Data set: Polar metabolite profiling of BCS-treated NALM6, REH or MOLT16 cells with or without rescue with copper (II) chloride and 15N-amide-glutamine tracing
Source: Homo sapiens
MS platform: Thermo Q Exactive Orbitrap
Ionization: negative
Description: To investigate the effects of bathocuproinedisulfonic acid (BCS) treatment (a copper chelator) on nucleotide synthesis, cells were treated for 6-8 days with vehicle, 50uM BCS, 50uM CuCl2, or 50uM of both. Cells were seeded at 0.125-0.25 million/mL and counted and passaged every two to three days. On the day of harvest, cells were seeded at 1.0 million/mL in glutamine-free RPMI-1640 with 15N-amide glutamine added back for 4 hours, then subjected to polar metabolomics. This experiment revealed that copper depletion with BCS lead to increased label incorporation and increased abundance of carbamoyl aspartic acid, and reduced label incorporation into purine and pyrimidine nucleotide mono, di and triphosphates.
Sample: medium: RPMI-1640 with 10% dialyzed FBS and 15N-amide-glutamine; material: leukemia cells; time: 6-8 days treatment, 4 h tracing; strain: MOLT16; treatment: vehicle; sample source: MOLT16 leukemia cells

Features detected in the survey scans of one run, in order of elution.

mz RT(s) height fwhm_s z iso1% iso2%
180.927 1144 7.8e5 30 - - -
547.829 1144 7.4e5 23 - - -
654.789 1144 6.6e5 19 - - -
825.228 1144 6.5e5 23 - - -
82.973 1144 3.5e5 26 - - -
188.950 1144 3.4e5 6 - - -
243.980 1144 3.2e5 21 - - -
182.924 1144 3.2e5 25 - - -
295.038 1144 2.6e5 20 - - -
354.893 1144 2.1e5 9 - - -
697.439 1144 1.7e5 13 - - -
652.790 1146 2.0e6 23 - - -
372.894 1146 2.6e5 34 - - -
908.707 1146 1.7e6 22 - - -
376.907 1146 1.4e6 26 - - -
666.282 1146 1.1e6 18 2 55 -
739.260 1146 7.9e5 25 2 57 -
134.975 1146 7.5e5 26 - - -
772.246 1146 6.7e5 23 - - -
792.242 1146 5.8e5 20 2 99 -
362.892 1146 5.7e5 22 - - -
296.919 1146 5.5e5 26 - - -
163.995 1146 5.2e5 30 - - -
845.224 1146 4.7e5 25 - - -
266.930 1146 3.5e5 4 - - -
79.865 1146 3.4e5 6 - - -
454.352 1146 3.0e5 14 - - -
789.739 1146 2.8e5 6 - - -
103.414 1146 2.6e5 10 - - -
417.862 1146 2.2e5 7 - - -
70.313 1146 2.2e5 9 - - -
83.726 1146 1.9e5 28 - - -
560.317 1147 7.0e5 20 - - -
468.856 1147 3.1e5 20 - - -
401.370 1147 2.5e6 20 - - -
368.384 1147 2.2e6 22 1 8 -
230.937 1147 2.2e6 28 - - -
309.951 1147 2.2e6 26 1 6 -
844.722 1147 2.1e6 23 - - -
453.851 1147 2.1e6 23 1 9 -
897.705 1147 1.6e6 29 - - -
526.829 1147 1.5e6 20 1 13 -
416.900 1147 1.3e6 23 - - -
950.687 1147 1.0e6 22 - - -
190.956 1147 9.1e5 26 - - -
295.406 1147 8.9e5 25 - - -
171.962 1147 8.0e5 30 - - -
352.863 1147 6.1e5 23 - - -
124.003 1147 5.2e5 17 - - -
548.831 1147 5.0e5 20 - - -
185.977 1147 4.8e5 33 - - -
944.021 1147 4.6e5 26 - - -
966.012 1147 4.3e5 23 - - -
100.002 1147 3.8e5 6 - - -
420.865 1147 3.2e5 21 - - -
458.828 1147 3.1e5 17 - - -
697.106 1147 2.4e5 9 - - -
692.783 1147 2.2e5 23 - - -
101.990 1147 2.1e5 13 - - -
620.813 1147 2.0e5 14 - - -
182.006 1147 1.8e5 9 - - -
270.962 1147 1.6e5 28 - - -
271.938 1147 1.6e5 6 - - -
394.852 1148 2.1e5 22 - - -
601.807 1148 1.6e5 4 - - -
204.972 1149 2.3e6 30 - - -
203.987 1149 1.9e6 29 - - -
82.975 1149 1.8e6 29 - - -
877.708 1149 1.8e6 25 - - -
613.800 1149 1.7e6 23 - - -
484.851 1149 1.2e6 24 - - -
480.854 1149 1.1e6 26 - - -
802.737 1149 1.1e6 35 - - -
613.299 1149 1.1e6 18 - - -
754.083 1149 9.5e5 23 - - -
228.944 1149 9.4e5 28 - - -
864.719 1149 9.1e5 20 - - -
719.263 1149 8.9e5 23 - - -
970.683 1149 8.1e5 20 - - -
683.440 1149 8.0e5 18 - - -
873.378 1149 7.8e5 26 - - -
696.771 1149 5.5e5 19 - - -
91.640 1149 5.4e5 25 - - -
315.402 1149 4.7e5 12 2 50 -
402.884 1149 4.7e5 20 - - -
873.714 1149 4.4e5 6 - - -
898.207 1149 4.4e5 17 - - -
226.019 1149 4.3e5 19 - - -
162.971 1149 3.9e5 19 - - -
378.887 1149 3.7e5 19 - - -
408.884 1149 3.5e5 7 - - -
288.888 1149 2.3e5 26 - - -
146.988 1149 2.2e5 13 - - -
91.638 1149 2.0e5 32 - - -
82.087 1149 1.7e5 9 - - -
387.879 1149 1.4e5 7 - - -
286.891 1150 6.3e5 29 - - -
272.922 1150 1.9e6 12 - - -
368.885 1150 1.4e6 23 - - -
789.404 1150 1.0e6 47 - - -
162.969 1150 1.0e6 33 - - -
838.057 1150 8.7e5 26 - - -
228.942 1150 8.1e5 9 - - -
162.967 1150 8.0e5 30 - - -
482.872 1150 7.0e5 23 - - -
580.313 1150 5.4e5 18 2 85 -
229.024 1150 5.2e5 23 - - -
878.210 1150 4.4e5 22 - - -
825.061 1150 3.9e5 12 - - -
845.725 1150 3.9e5 10 - - -
860.381 1150 3.7e5 7 - - -
895.703 1150 3.4e5 7 - - -
653.796 1150 3.3e5 18 - - -
122.973 1150 3.1e5 19 - - -
759.760 1150 3.0e5 13 - - -
401.080 1150 2.7e5 20 - - -
246.943 1150 2.5e5 6 - - -
567.831 1150 2.0e5 10 - - -
100.219 1150 2.0e5 22 - - -
294.926 1150 1.8e5 23 - - -
412.887 1150 1.7e5 16 - - -
85.752 1150 1.7e5 13 - - -
364.880 1150 1.6e5 9 - - -
294.921 1151 5.7e5 27 - - -
296.908 1152 1.4e6 29 - - -
277.925 1152 1.1e6 27 - - -
767.414 1152 9.6e5 36 - - -
162.954 1152 9.3e5 17 - - -
633.295 1152 8.5e5 19 - - -
246.898 1152 8.1e5 21 - - -
895.369 1152 7.4e5 23 - - -
719.765 1152 7.1e5 22 - - -
164.979 1152 6.9e5 33 - - -
156.956 1152 6.5e5 23 - - -
270.929 1152 5.7e5 26 - - -
931.192 1152 3.9e5 17 - - -
590.816 1152 2.7e5 10 - - -
790.072 1152 2.6e5 13 - - -
944.356 1152 2.5e5 7 - - -
244.964 1152 2.5e5 8 - - -
813.736 1152 2.4e5 12 - - -
661.450 1152 2.4e5 4 - - -
402.372 1152 2.3e5 12 - - -
648.119 1152 2.3e5 20 - - -
909.032 1152 2.2e5 6 - - -
375.870 1152 2.2e5 4 - - -
400.651 1152 2.1e5 16 - - -
673.796 1152 2.0e5 4 - - -
614.302 1152 1.7e5 3 - - -
294.882 1152 1.7e5 23 - - -
336.891 1152 1.7e5 15 - - -
256.927 1153 7.4e5 26 - - -
614.802 1153 6.2e5 24 - - -
560.817 1153 4.9e5 16 - - -
294.767 1153 2.4e5 13 - - -
96.988 1153 2.5e6 36 - - -
860.047 1153 8.5e5 45 - - -
162.906 1153 5.6e5 26 - - -
228.839 1153 4.7e5 12 - - -
165.975 1153 3.4e5 16 - - -
878.711 1153 3.1e5 7 - - -
122.933 1153 2.6e5 26 - - -
719.096 1153 2.5e5 6 - - -
481.888 1153 2.4e5 27 - - -
334.732 1153 2.4e5 12 - - -
760.754 1153 2.4e5 9 - - -
188.871 1153 2.4e5 30 - - -
449.862 1153 2.0e5 25 - - -
588.836 1153 2.0e5 23 - - -
70.313 1153 1.8e5 9 - - -
190.945 1154 8.9e5 26 - - -
228.923 1154 7.7e5 22 - - -
294.890 1154 4.1e5 25 - - -
932.696 1154 4.1e5 9 - - -
168.963 1154 3.3e5 33 - - -
100.002 1154 2.8e5 10 - - -
200.958 1154 2.6e5 32 - - -
150.964 1154 2.5e5 23 - - -
182.990 1154 2.2e5 10 - - -
866.718 1156 2.7e5 10 - - -
101.990 1156 2.1e5 15 - - -
719.429 1156 1.8e5 9 - - -
384.876 1156 1.5e5 10 - - -
951.690 1156 1.5e5 7 - - -
335.398 1157 2.2e5 16 - - -
306.922 1157 3.0e5 19 - - -
979.342 1157 2.9e5 20 - - -
803.071 1157 1.9e5 7 - - -
237.933 1159 4.6e5 7 - - -
732.092 1159 8.0e5 42 - - -
188.932 1159 3.3e5 13 - - -
188.957 1159 2.1e5 13 - - -
874.048 1159 1.7e5 9 - - -
162.971 1160 3.6e5 19 - - -
228.843 1160 2.6e5 3 - - -
767.747 1160 2.1e5 12 - - -
944.356 1162 1.9e5 15 - - -
124.003 1163 3.4e5 13 - - -
162.905 1163 2.9e5 4 - - -
825.060 1163 2.8e5 19 - - -
